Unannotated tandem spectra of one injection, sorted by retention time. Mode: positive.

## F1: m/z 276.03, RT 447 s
234.8152|1.000,
257.8843|0.393,
231.1211|0.176,
220.0891|0.121,
233.8865|0.104,
258.9930|0.095,
118.8830|0.086,
241.1859|0.066,
243.8716|0.056,
151.1229|0.048,
185.1588|0.043

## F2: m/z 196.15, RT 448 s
160.8944|1.000,
179.1129|1.000,
154.9526|0.964,
178.0695|0.253,
153.9143|0.154,
174.9061|0.130,
150.9585|0.090,
59.9796|0.089,
165.8528|0.081,
94.9578|0.076,
81.0362|0.072,
187.1399|0.070,
149.8999|0.067,
119.0570|0.065,
134.0596|0.044,
151.9189|0.044,
135.1011|0.043

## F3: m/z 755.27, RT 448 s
492.0560|1.000,
736.9423|0.709,
618.9025|0.238,
710.7786|0.090,
583.1235|0.073,
666.9582|0.073,
627.4584|0.066,
413.7776|0.057,
510.4696|0.057,
247.2758|0.056

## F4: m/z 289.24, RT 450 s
242.9324|1.000,
270.8676|0.942,
233.0896|0.566,
144.8974|0.448,
199.0120|0.370,
216.8158|0.358,
261.1594|0.343,
252.9804|0.309,
230.1228|0.252,
137.1497|0.245,
281.1960|0.178,
246.1209|0.177,
245.2066|0.172,
200.1208|0.154,
262.0749|0.130,
159.0367|0.114,
210.0580|0.087,
173.0000|0.045

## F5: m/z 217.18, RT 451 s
174.9206|1.000,
175.9098|0.928,
173.0201|0.874,
199.2110|0.832,
155.0585|0.625,
73.0069|0.620,
126.9323|0.439,
171.0908|0.414,
199.9537|0.372,
156.8769|0.254,
125.1207|0.254,
172.1311|0.188,
111.0395|0.141,
161.0921|0.121,
207.8973|0.115,
158.9112|0.106,
148.9996|0.100,
108.9478|0.095,
133.1571|0.095,
98.9643|0.092,
101.0426|0.080,
92.0287|0.064

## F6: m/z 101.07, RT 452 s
82.9197|1.000,
59.0631|0.649,
72.9231|0.120

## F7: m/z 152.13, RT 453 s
134.9912|1.000,
133.9371|0.478,
107.9195|0.350,
110.9472|0.275,
130.9784|0.187,
109.0648|0.142,
140.0283|0.122,
124.0617|0.081,
90.0142|0.065,
110.0295|0.064,
70.0350|0.046

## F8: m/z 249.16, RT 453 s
207.0100|1.000,
224.8754|0.158,
232.1469|0.094,
202.9398|0.089,
240.7348|0.071,
239.8709|0.069,
230.8015|0.068,
161.0363|0.056,
147.0322|0.045,
207.7984|0.044,
188.9349|0.044

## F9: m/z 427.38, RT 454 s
269.0390|1.000,
287.0564|0.451,
129.0541|0.187,
409.1084|0.170,
410.1301|0.162,
381.0639|0.131,
390.9970|0.128,
249.1863|0.121,
182.8508|0.109,
363.8041|0.081,
353.8108|0.066,
141.1445|0.057

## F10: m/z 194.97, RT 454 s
153.8405|1.000,
135.0474|0.151,
176.9897|0.104,
132.9970|0.063,
88.9917|0.055,
57.9959|0.054,
138.0351|0.053,
152.9240|0.046

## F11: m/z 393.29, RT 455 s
149.9855|1.000,
148.9861|0.961,
150.8835|0.724,
281.1305|0.665,
355.0957|0.484,
314.1635|0.287,
326.1970|0.286,
166.9872|0.269,
327.1681|0.250,
225.1561|0.150,
279.7754|0.149,
279.0608|0.142,
349.1331|0.133,
334.3228|0.131,
375.2216|0.085,
369.2044|0.072,
322.2135|0.067,
244.1234|0.061,
384.7816|0.060,
168.9473|0.051,
299.7914|0.048,
347.1910|0.046

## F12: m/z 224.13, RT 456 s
182.8985|1.000,
164.8829|0.819,
177.9831|0.720,
207.1217|0.501,
178.9758|0.400,
121.0279|0.265,
177.1205|0.185,
181.9813|0.152,
200.8541|0.097,
206.1542|0.097,
203.0883|0.072,
93.0056|0.071,
195.0864|0.065,
146.0950|0.055,
163.9920|0.044

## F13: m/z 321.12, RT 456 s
261.0202|1.000,
156.0531|0.812,
303.1417|0.664,
285.1285|0.650,
275.1128|0.624,
190.8569|0.332,
279.2245|0.235,
267.8894|0.226,
171.0064|0.225,
149.1316|0.184,
284.2237|0.162,
202.8262|0.155,
277.0699|0.126,
300.9664|0.120,
155.0857|0.092,
279.9249|0.092,
236.9113|0.085,
262.0807|0.080,
276.1465|0.079,
252.9837|0.070,
196.9504|0.060,
129.0013|0.058

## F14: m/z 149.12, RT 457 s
72.9043|1.000,
120.8571|0.288,
137.0397|0.193,
128.0949|0.116,
117.0515|0.111,
102.9055|0.106,
131.0021|0.099,
131.9138|0.099,
106.8972|0.091,
107.8518|0.075,
104.0717|0.055,
108.8764|0.050,
129.8750|0.045,
104.9117|0.043

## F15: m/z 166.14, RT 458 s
149.1430|1.000,
120.1161|0.808,
148.1012|0.348,
124.9090|0.282,
124.0598|0.136,
137.9671|0.116,
131.1182|0.107,
106.9438|0.099,
116.0425|0.096,
126.0849|0.066,
103.9641|0.058

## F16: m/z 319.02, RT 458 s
277.8868|1.000,
261.1924|0.325,
272.9933|0.264,
287.1353|0.211,
301.3157|0.159,
275.8018|0.141,
277.1966|0.128,
274.1062|0.100,
291.8847|0.088,
255.0806|0.084,
200.9565|0.063,
268.9024|0.056,
236.2541|0.054,
300.0252|0.052,
229.0082|0.050,
158.9915|0.044,
259.1970|0.044

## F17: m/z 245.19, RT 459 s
85.9726|1.000,
199.1136|0.244,
226.9943|0.155,
131.9661|0.125

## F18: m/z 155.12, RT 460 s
72.9075|1.000,
136.9796|0.805,
108.9738|0.373,
113.8668|0.280,
126.9904|0.181,
97.0496|0.127,
112.1529|0.114,
112.9747|0.095,
92.9987|0.084,
110.8432|0.083,
125.0472|0.083,
138.0189|0.079,
123.0608|0.077,
133.9762|0.069,
95.0219|0.063

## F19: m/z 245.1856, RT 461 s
85.8853|1.000,
229.1026|0.770,
86.9844|0.716,
227.9839|0.422,
200.1968|0.296,
205.0134|0.291,
132.0272|0.174,
222.2018|0.115,
201.1392|0.111,
186.9734|0.094,
149.8388|0.090,
146.9754|0.058,
156.1429|0.053,
131.0059|0.047,
204.1397|0.044

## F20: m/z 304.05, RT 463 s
262.8052|1.000,
286.1716|0.157,
261.0155|0.109,
280.9199|0.100,
298.1230|0.096,
250.1078|0.093,
287.0379|0.079,
218.9482|0.073,
244.9950|0.067,
241.0807|0.054,
283.0681|0.050,
260.1720|0.048,
285.0020|0.048,
161.8512|0.045,
263.8724|0.044

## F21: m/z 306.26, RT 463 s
288.9859|1.000,
269.7010|0.245,
217.0490|0.102,
145.0522|0.087,
264.8567|0.070,
252.8561|0.049,
287.9889|0.041

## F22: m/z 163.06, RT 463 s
120.8949|1.000,
90.9987|0.144,
138.9359|0.100,
106.9231|0.085,
119.8504|0.051

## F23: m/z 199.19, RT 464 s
157.9538|1.000,
181.0249|0.203,
83.9150|0.085,
110.9652|0.085,
98.0597|0.069,
160.9842|0.059,
96.9781|0.056,
83.0419|0.046,
122.1239|0.044

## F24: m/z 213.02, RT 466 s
166.8181|1.000,
195.0244|0.486,
171.9034|0.188,
194.1965|0.094,
192.1707|0.092,
177.0992|0.090,
159.1475|0.081,
87.9814|0.079,
163.0568|0.073,
170.0596|0.052,
95.0349|0.047,
134.8499|0.047,
153.0065|0.045,
107.0694|0.041,
81.0508|0.041

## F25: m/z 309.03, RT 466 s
267.8449|1.000,
263.0347|0.650,
290.9991|0.265,
272.9087|0.112,
285.9010|0.070,
258.1398|0.058,
284.7698|0.055,
253.0727|0.046

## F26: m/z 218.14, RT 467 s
182.9931|1.000,
144.9814|0.762,
200.8740|0.579,
176.9820|0.535,
144.0731|0.230,
172.0426|0.136,
174.1452|0.134,
199.8978|0.122,
197.0229|0.093,
176.0363|0.071,
188.9367|0.041

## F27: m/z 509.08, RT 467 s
376.9104|1.000,
491.1494|0.214,
395.0141|0.168,
499.6652|0.134,
446.2861|0.122,
473.2756|0.116,
317.1971|0.102,
400.3178|0.102,
205.1166|0.096,
463.1657|0.092,
331.2490|0.079,
500.8394|0.078,
455.2174|0.071,
472.6591|0.057,
441.0916|0.045,
283.3382|0.044

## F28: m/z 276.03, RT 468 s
234.8471|1.000,
259.2000|0.267,
258.1147|0.179,
174.1683|0.167,
142.1489|0.099,
230.0613|0.090,
230.8714|0.072,
241.0412|0.067,
257.1521|0.061,
193.9641|0.058,
212.2342|0.055,
233.8443|0.050,
239.9693|0.047,
200.9759|0.043,
190.7835|0.040

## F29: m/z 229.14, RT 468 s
211.0190|1.000,
187.9020|0.628,
128.9301|0.323,
186.9641|0.165,
173.1018|0.160,
193.0933|0.150,
81.1114|0.118,
151.0623|0.115,
197.1201|0.108,
146.9874|0.079,
212.1186|0.075,
205.7750|0.054,
122.9449|0.043,
155.1022|0.043,
83.0653|0.041

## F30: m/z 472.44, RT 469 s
438.7901|1.000,
260.2055|0.993,
333.2514|0.840,
371.2642|0.783,
463.3720|0.684,
352.9904|0.485,
251.0047|0.343,
455.3262|0.324,
380.9526|0.311,
427.1749|0.247,
336.7802|0.243,
373.3387|0.221,
431.1780|0.215,
393.1688|0.173,
454.0886|0.167,
163.9438|0.152,
390.9647|0.150,
357.1944|0.142,
437.0247|0.128,
279.0282|0.119,
369.1099|0.097,
342.0833|0.056

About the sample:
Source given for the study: sea water
Acquired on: TSQ Vantage (Thermo Scientific)
Setting: coastal bay, surface water
Method: reverse phase LC, TSQ Vantage SRM, ESI
Material: surface seawater
Project: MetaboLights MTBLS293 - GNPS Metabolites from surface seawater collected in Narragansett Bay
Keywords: sea water
